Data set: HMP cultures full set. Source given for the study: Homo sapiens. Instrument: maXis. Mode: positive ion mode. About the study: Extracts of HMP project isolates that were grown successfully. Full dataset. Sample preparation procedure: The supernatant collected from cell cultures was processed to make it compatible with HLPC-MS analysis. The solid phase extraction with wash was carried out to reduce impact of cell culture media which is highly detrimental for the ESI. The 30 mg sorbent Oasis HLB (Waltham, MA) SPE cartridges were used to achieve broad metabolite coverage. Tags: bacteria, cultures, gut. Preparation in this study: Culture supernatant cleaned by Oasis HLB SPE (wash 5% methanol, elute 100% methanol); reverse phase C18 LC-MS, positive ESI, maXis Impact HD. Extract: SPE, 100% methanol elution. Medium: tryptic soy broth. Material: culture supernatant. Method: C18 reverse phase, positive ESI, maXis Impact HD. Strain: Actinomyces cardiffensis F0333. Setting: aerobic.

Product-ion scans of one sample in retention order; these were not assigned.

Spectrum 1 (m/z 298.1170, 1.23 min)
Main peaks: 84.0738	86.0900	97.0714	101.0652	136.0732	138.0843	147.0600	153.0601	155.1147	156.0601	157.1276	169.1323	183.0595	185.0217	209.1075	239.1306	240.1307	241.1185	244.1680	255.1301	261.1218	285.1426

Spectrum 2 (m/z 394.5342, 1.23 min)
Main peaks: 84.0368	84.0734	102.0490	110.0649	129.0981	130.0453	148.0569	178.1311	217.0771	223.1541	251.1501	330.1811	361.1986	376.1904	376.6951	379.2103
Other peaks: 86.0898	139.0805	149.0605	244.1306	344.1771	367.2098

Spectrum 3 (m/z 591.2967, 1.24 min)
Main peaks: 110.0655	178.1314	223.1539	332.1451	591.2954
Other peaks: 84.0722	129.0951	138.0608	147.0703	148.0564	157.0950	235.0913	239.1459	240.1324	244.1288	251.1509	333.1511	361.2046	424.7268	474.2562	517.7685	582.2988

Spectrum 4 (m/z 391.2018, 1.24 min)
Main peaks: 84.0363	86.0907	102.0484	110.0653	120.0738	130.0455	147.0724	148.0560	178.1312	217.1317	223.1540	235.0900	244.1285	245.1314	251.1484	361.2040	376.1926	391.2065
Other peaks: 115.0820	116.0656	376.6958	382.8626

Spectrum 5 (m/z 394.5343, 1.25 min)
Main peaks: 84.0362	84.0742	102.0477	110.0655	130.0446	148.0564	178.1318	219.1476	223.1543	235.0923	251.1504	376.1929	376.6945
Other peaks: 115.0814	120.0756	129.0971	185.0901	199.0693	318.6794	330.1801	361.1996	392.1988

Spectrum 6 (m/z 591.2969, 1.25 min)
Main peaks: 110.0652	178.1321	223.1543	332.1465	591.2954
Other peaks: 84.0747	86.0891	111.0680	129.0978	138.0628	148.0573	185.0880	235.0931	244.1269	251.1512	333.1451	361.2011	424.7219	474.2555	474.7523	517.7719	582.2910

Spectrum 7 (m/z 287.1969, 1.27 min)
Main peaks: 142.1175	143.1203	287.1988
Other peaks: 84.0726	85.0773	86.0565	86.0909	100.1028	110.0645	116.0625	120.0755	124.1086	129.0962	139.0855	158.0960	173.0909	176.0001	195.1094	197.0929	217.1316	229.1493	285.1894

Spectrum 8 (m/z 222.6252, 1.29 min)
Main peaks: 84.0368	86.0886	115.0794	130.0438	173.1270	201.1163	206.0773
Other peaks: 85.0402	93.9993	95.0520	116.0297	116.0928	129.0681	132.0403	145.0272	147.0733	151.0898	159.9693	160.0748	164.1121	166.1198	182.0820

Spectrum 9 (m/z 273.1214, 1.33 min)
Main peaks: 84.0379	85.0218	86.0899	105.0499	105.0606	110.0643	113.0754	116.0629	130.0447	137.0671	144.0728	155.0636	160.0909	169.0615	194.1307	196.1025	211.1435	219.1040	243.0808	253.1717	256.1454	266.1189

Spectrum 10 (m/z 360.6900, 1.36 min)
Main peaks: 84.0366	84.0724	86.0888	110.0649	116.0638	129.0982	176.1154	289.1576	360.6901
Other peaks: 88.0319	117.0670	139.0813	166.0561	190.1365	200.1024	226.1175	244.1245	303.1523	304.1588	336.1241	351.2584	355.1679

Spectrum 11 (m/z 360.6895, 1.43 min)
Main peaks: 84.0740	110.0650	116.0647	129.0968	289.1582	360.6892
Other peaks: 84.0374	86.0889	117.0681	138.0887	139.0480	156.0740	159.0893	176.1172	224.1628	226.1199	244.1257	251.1523	253.1237	303.1581	312.1633	333.0522

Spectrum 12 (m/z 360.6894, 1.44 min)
Main peaks: 84.0728	110.0652	116.0656	129.0972	289.1575	360.6879
Other peaks: 83.0526	84.0352	86.0885	88.0296	111.0679	117.0667	152.1391	156.0741	176.1171	181.0610	226.1180	251.1517	303.1543	333.0563	336.1320	355.1537

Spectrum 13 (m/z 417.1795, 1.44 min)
Main peaks: 125.0655	132.0753	144.0762	159.0877	256.1457	284.1382	303.0990	316.1887	320.1258	415.2564	417.1798
Other peaks: 86.0880	130.0616	169.1304	170.0574	183.1485	197.1260	211.1425	257.1494	285.1436	310.2127	321.1290

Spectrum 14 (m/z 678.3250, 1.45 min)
Main peaks: 190.0585	235.0828	244.1286	304.1051	322.1160	435.2027	678.3246
Other peaks: 147.0709	165.0731	189.0771	193.0699	217.0724	218.0561	236.0872	294.1192	305.1082	323.1215	389.1918	407.2085	417.1859	418.1890	436.2065

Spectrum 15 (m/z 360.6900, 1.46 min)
Main peaks: 84.0724	110.0655	116.0647	129.0978	289.1593	303.1577	360.6897
Other peaks: 83.0538	84.0366	86.0891	117.0691	166.0620	176.1178	181.0635	207.1502	223.1575	239.1454	251.1523	305.1721	312.1645	351.6699	355.1667

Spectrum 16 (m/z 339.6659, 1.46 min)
Main peaks: 86.0894	110.0667	130.0451	147.0726	165.0756	189.0752	190.0597	193.0705	217.0692	227.0970	235.0795	244.1287	294.1191	304.1069	322.1164
Other peaks: 84.0346	84.0735	168.0276	171.0642	218.0480	236.0836	248.0822

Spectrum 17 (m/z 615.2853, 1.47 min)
Main peaks: 247.1106	615.2845
Other peaks: 84.0372	84.0729	129.0974	150.0539	181.0954	195.1112	205.0952	209.0911	222.1218	240.1348	248.1132	286.1408	351.1652	358.1438	369.1791	370.1819	376.1571	377.1594	466.2336	597.2772

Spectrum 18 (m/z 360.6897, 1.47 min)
Main peaks: 84.0361	84.0731	110.0645	116.0655	129.0972	176.1164	289.1570	303.1570	360.6903
Other peaks: 86.0899	88.0319	117.0675	156.0712	166.0594	181.0599	223.1561	226.1173	227.0638	235.1176	253.1282	336.1286	351.6850

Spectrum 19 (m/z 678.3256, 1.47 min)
Main peaks: 190.0591	217.0706	235.0826	244.1290	304.1038	322.1161	435.2025	678.3246
Other peaks: 130.0452	147.0735	165.0729	172.0481	189.0746	193.0700	218.0563	236.0831	245.1316	294.1197	305.1088	389.1970	417.1891	436.2004

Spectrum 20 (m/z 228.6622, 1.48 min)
Main peaks: 84.0742	86.0895	101.1011	116.0644	129.0988	138.1219	157.1297	183.1476	197.1625
Other peaks: 85.0778	110.0626	111.0792	117.0667	129.1721	130.1012	171.0618	175.1228	196.0493	200.1760	206.1435	211.1468	227.1231

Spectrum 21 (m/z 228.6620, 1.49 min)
Main peaks: 84.0729	86.0882	116.0652	129.0978	157.1286
Other peaks: 85.0764	110.0697	116.0397	132.0981	138.1242	143.1172	146.0577	167.1391	183.1449	185.1656	187.1467	193.1255	197.1637	198.1618	200.1770	210.1592	211.1622

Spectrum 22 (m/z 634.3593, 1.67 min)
Main peaks: 129.0969	147.0728	244.1289	391.2360	634.3604
Other peaks: 84.0731	120.0721	130.0473	136.0729	153.0974	181.0927	227.1150	245.1316	254.1302	256.1642	292.1628	328.1658	343.1998	392.1681	392.2424	488.2885	571.3268

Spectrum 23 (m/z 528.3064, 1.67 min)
Main peaks: 183.1459	211.1449	217.1176	312.1933	318.1669	528.3068
Other peaks: 86.0895	116.0696	171.1099	184.1502	199.1076	212.1455	218.1210	244.1299	249.1248	257.1122	268.1678	313.1978	319.1711	365.2216	510.2981	525.3506

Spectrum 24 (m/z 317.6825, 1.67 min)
Main peaks: 84.0732	129.0974	130.0452	136.0707	147.0723	227.1023	244.1284	244.1649	286.1654	292.1657
Other peaks: 84.0367	91.0472	102.0488	119.0437	137.0737	147.0399	199.1132	245.1302	255.1119	256.1643	275.1387	317.6826

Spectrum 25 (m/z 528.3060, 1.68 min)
Main peaks: 183.1465	211.1403	217.1155	312.1921	318.1658	528.3075
Other peaks: 84.0338	86.0894	116.0664	136.0726	171.1105	184.1505	199.1060	215.1387	218.1214	251.1372	300.1553	313.1965	319.1700	409.2451	510.2955	525.3484

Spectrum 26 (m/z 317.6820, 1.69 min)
Main peaks: 84.0730	129.0971	130.0449	136.0707	147.0720	227.1013	244.1275	286.1650	292.1649
Other peaks: 84.0362	91.0475	102.0483	119.0437	137.0740	147.0393	199.1124	244.1639	245.1310	255.1116	256.1648	295.1727	317.6822

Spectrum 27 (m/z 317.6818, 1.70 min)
Main peaks: 84.0726	129.0969	130.0449	136.0707	147.0718	227.1018	244.1278	244.1630	286.1649	292.1646
Other peaks: 84.0364	91.0470	102.0482	119.0429	137.0742	147.0399	199.1117	245.1311	255.1107	256.1650	275.1399	309.1675

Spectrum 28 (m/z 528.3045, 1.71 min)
Main peaks: 120.0769	183.1462	211.1411	217.1159	218.1210	312.1935	318.1666	528.3074
Other peaks: 86.0875	110.0651	146.0244	155.0763	171.1101	184.1534	199.1089	212.1472	215.1387	300.1591	313.1931	342.2216	379.1321	474.2276

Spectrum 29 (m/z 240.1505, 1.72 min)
Main peaks: 83.0490	84.0357	86.0878	103.0277	110.0654	116.0629	166.0588	221.1130	223.1530	235.1175
Other peaks: 86.9824	95.0326	111.0673	112.0827	119.0394	120.0792	167.0652	168.0106	190.1313	192.0277	200.1808	234.1170

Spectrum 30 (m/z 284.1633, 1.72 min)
Main peaks: 84.0364	86.0898	110.0658	116.0645	143.1138
Other peaks: 83.0531	84.0684	97.0611	102.0494	115.0483	129.1000	155.1137	156.0705	166.0560	171.1090	176.1112	185.1645	200.1512	210.0832	226.1245	244.0727	252.1508

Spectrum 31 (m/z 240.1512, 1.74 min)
Main peaks: 86.0870	110.0664	156.0736	166.0626	223.1553	234.1256	235.1148
Other peaks: 81.0354	84.0713	99.0650	107.0418	116.0630	120.0117	129.1005	148.0470	150.9816	166.0482	166.0923	178.1349	180.0978	182.1145	199.1366

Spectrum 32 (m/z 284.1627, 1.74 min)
Main peaks: 84.0371	84.0733	86.0879	110.0653	116.0646	129.0973	143.1124	253.1304
Other peaks: 117.0692	122.0376	127.0792	156.0764	158.0830	171.0717	171.1143	176.1146	199.0628	207.1692	224.1022	226.1030	251.1431	261.1213

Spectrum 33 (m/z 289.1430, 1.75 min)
Main peaks: 84.0730	86.0893	116.0663	120.0748	120.1078	129.0983	130.0593	131.0663	132.0743	159.0863	170.0546	188.0672	212.1351	217.0793	234.1404	236.1374	245.1322	257.1439
Other peaks: 84.0358	98.0518	155.0610	266.1434

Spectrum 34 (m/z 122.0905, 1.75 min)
Main peaks: 105.0635
Other peaks: 79.0467	82.0577	103.0439	106.0668	122.0890

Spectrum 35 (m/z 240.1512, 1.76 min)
Main peaks: 86.0885	110.0661	111.0680	121.0405	156.9661	161.0659	166.0537	178.1300	223.1513
Other peaks: 83.0512	84.0387	113.9788	114.0568	116.0633	136.0718	167.0603	179.1047	190.0030	198.1236	205.0622	211.0951	236.1205

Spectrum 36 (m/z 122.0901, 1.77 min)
Main peaks: 105.0627	122.0906
Other peaks: 79.0479	81.0257	82.0545	103.0509	120.0758

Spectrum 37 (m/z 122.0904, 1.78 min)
Main peaks: 105.0626	122.0900
Other peaks: 106.0653	119.0103

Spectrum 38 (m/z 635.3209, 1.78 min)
Main peaks: 181.0918	244.1603	286.1750	328.1645	571.3262	635.3211
Other peaks: 84.0740	120.0717	125.0654	129.0956	147.1053	153.0963	182.0963	217.1283	226.1517	244.1309	245.0941	245.1313	310.1541	343.2025	392.1624	632.3118

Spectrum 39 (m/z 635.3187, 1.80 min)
Main peaks: 635.3196
Other peaks: 120.0732	125.0673	136.0580	147.0688	147.1084	181.0917	244.1287	244.1642	245.0943	286.1712	300.1317	310.1544	328.1635	329.1593	332.1253	391.2199	571.3198	572.3251	585.2683	632.3877	633.2913

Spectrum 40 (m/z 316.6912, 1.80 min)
Main peaks: 84.0718	120.0749	129.0981	147.1079	227.1148	244.1628	255.1098	286.1644	300.1679
Other peaks: 86.0863	125.0638	130.0582	130.0803	136.0693	153.0970	159.1083	181.0926	199.1122	226.1492	244.1321	245.1664	301.1725

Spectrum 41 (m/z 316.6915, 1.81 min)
Main peaks: 84.0730	120.0750	181.0941	199.1129	227.1161	244.1644	255.1140	286.1653	300.1682
Other peaks: 86.0866	125.0645	129.0960	130.0792	136.0715	147.1085	153.0981	159.1094	173.1247	245.1609	264.1383	277.1613	287.1673

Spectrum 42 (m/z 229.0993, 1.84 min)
Main peaks: 125.0650	181.0939	229.0978
Other peaks: 83.9681	84.0382	86.0921	97.0223	131.9674	134.0611	143.0604	147.9829	153.0574	153.0975	158.0176	159.0920	165.9348	182.0993	183.1034	186.0555	193.0748	193.1018	212.0323

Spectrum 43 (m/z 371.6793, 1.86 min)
Main peaks: 86.0890	91.0454	112.0763	136.0707	305.1108
Other peaks: 122.0945	127.0265	156.0698	157.1039	188.0648	188.1016	210.1287	217.0848	221.0931	233.1220	252.1464	292.1786	301.0238	311.1598	320.1688	329.0250	353.1748

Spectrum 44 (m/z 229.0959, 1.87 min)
Main peaks: 125.0640	181.0917	229.0955
Other peaks: 126.0673	153.0956	182.0943

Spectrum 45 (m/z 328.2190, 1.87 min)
Main peaks: 86.0873	116.0637	185.1595	213.1544
Other peaks: 84.0699	87.0917	107.0393	117.0647	132.0760	136.0699	140.0768	186.1615	214.1605	221.0823	229.1477	236.1465	251.1298	281.1493	301.0306	303.0645

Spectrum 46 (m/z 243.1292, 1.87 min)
Main peaks: 84.0345	86.0884	129.0602	197.1242	198.1267	225.1166
Other peaks: 85.0417	95.0484	113.1125	120.0736	130.0520	149.0744	156.0064	166.0586	169.1237	181.0916	217.1282	226.1183	226.1671	228.0973	234.1188	243.1267

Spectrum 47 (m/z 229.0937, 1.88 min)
Main peaks: 125.0623	181.0899	229.0933
Other peaks: 153.0949	182.0939

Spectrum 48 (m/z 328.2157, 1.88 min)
Main peaks: 86.0868	116.0618	185.1577	213.1532
Other peaks: 84.0722	87.0912	107.0418	117.0667	120.0680	136.0671	186.1595	214.1574	221.0873	222.0847	229.1447	243.0975	299.1287	319.0376

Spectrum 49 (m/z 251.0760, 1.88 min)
Main peaks: 86.0887	120.0740	156.0678	251.0744
Other peaks: 84.0720	95.0434	103.0356	104.0427	110.0629	129.0932	130.0376	147.1051	157.0716	166.0622	167.1103	179.0840	185.0217	194.1063	203.0307	211.1394	226.1555	229.0822

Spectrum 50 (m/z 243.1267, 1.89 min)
Main peaks: 84.0349	86.0872	197.1218	198.1210	225.1181
Other peaks: 81.0224	87.0927	103.0454	120.0700	125.0695	129.0438	129.0555	130.0418	140.1055	146.9869	152.1009	167.0565	169.1262	206.0375	212.1278	219.1380	243.1266

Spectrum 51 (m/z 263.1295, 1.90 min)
Main peaks: 116.0611	120.0710	263.1273
Other peaks: 84.0362	86.0855	103.0454	117.0659	121.0744	127.9818	130.0553	131.0397	145.0495	147.1045	155.0748	157.1310	170.0430	171.1036	201.0714	226.1561	233.1178	244.1493	245.1588

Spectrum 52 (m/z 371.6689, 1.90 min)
Main peaks: 136.0665	137.0717	320.1584	329.0138
Other peaks: 76.0276	91.0441	112.0770	118.0551	119.0390	125.0617	157.0922	188.1010	232.1365	239.0919	244.9931	252.1353	261.1136	275.1462	292.1643	301.0191	311.1459	317.0111

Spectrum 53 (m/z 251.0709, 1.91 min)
Main peaks: 84.0705	120.0691	251.0714
Other peaks: 86.0844	105.0618	111.0750	116.0562	116.0726	121.0767	122.0878	129.0930	156.0672	178.9923	185.0931	190.0814	199.1313	204.0876	205.1281	213.1067	216.0867	233.0626	234.1099

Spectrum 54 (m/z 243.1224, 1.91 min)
Main peaks: 86.0855	130.0387	154.0577	197.1183	225.1115
Other peaks: 84.0346	85.0362	110.0643	120.0699	129.0569	131.1098	136.0703	142.0712	159.0768	161.0325	174.1447	197.0788	197.1595	221.0928	226.1104	228.1702	243.1212

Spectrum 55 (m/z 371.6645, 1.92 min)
Main peaks: 136.0651	275.1380
Other peaks: 84.0669	86.0865	91.0434	119.0404	129.0875	137.0657	157.0957	169.0627	183.0808	195.1063	233.1155	239.0889	244.9913	252.1276	292.1660	293.1622	311.1374	317.0166	320.1554	329.0095

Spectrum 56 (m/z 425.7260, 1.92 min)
Main peaks: 84.0696	86.0850	110.0608	116.0603	129.0909	131.1056	176.1088	227.0956	253.1176	368.2038	369.1858	425.7281
Other peaks: 97.0544	101.0592	225.1138	254.1311	289.1515	341.1339	354.1950	354.7066	361.1846	377.2017

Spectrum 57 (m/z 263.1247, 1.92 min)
Main peaks: 86.0836	116.0587	120.0695	263.1238
Other peaks: 84.0340	84.0641	103.0421	110.0574	117.0625	121.0720	129.0943	130.0371	130.0539	146.0502	157.1207	226.1417	228.1414	244.1512

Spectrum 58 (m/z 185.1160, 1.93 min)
Main peaks: 86.0844	112.0991	157.1177	185.1169
Other peaks: 95.0610	114.0781	125.0113	128.0478	129.0342	131.9536	140.0955	141.0965	161.0330	174.0468	181.9401

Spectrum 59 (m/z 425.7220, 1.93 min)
Main peaks: 84.0683	86.0850	87.0895	110.0588	116.0600	129.0926	131.1074	203.0894	214.1423	217.1038	229.0874	235.1096	253.1152	360.1804	360.6756	369.1927	369.6899	408.2026	425.7212
Other peaks: 84.0310	176.1062	226.1072

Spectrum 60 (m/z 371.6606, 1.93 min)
Main peaks: 136.0647	185.1152
Other peaks: 76.0229	91.0442	112.0742	119.0364	121.0535	129.0872	137.0673	138.0702	140.0688	157.0904	188.0803	209.1018	212.0927	222.0587	231.0965	239.0869	292.1638	301.0120	320.1509	329.0047

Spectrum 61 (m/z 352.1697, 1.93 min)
Main peaks: 86.0834	110.0584	136.0634	138.0404	143.1055	182.0701	350.1867
Other peaks: 101.0607	120.0707	130.0556	165.0443	166.0459	167.0690	171.0979	181.0847	225.0890	234.1299	253.1354	287.0830	296.1497	331.0459	352.1742

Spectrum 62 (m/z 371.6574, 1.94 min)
Main peaks: 136.0631	185.1155
Other peaks: 84.0323	84.0697	86.0818	91.0420	112.0723	115.0738	117.0536	119.0368	120.0687	157.0950	157.1191	186.1196	188.0902	225.0614	239.0838	252.1226	275.1367	292.1540	320.1551	321.1535

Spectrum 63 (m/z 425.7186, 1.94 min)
Main peaks: 86.0832	110.0590	116.0572	129.0911	131.1048	203.0890	242.1343	360.1737	360.6705	425.7171
Other peaks: 176.1017	214.1342	225.1083	226.1113	235.1028	244.1131	361.1745	368.1891	369.1754	377.1846	408.1979	408.6988
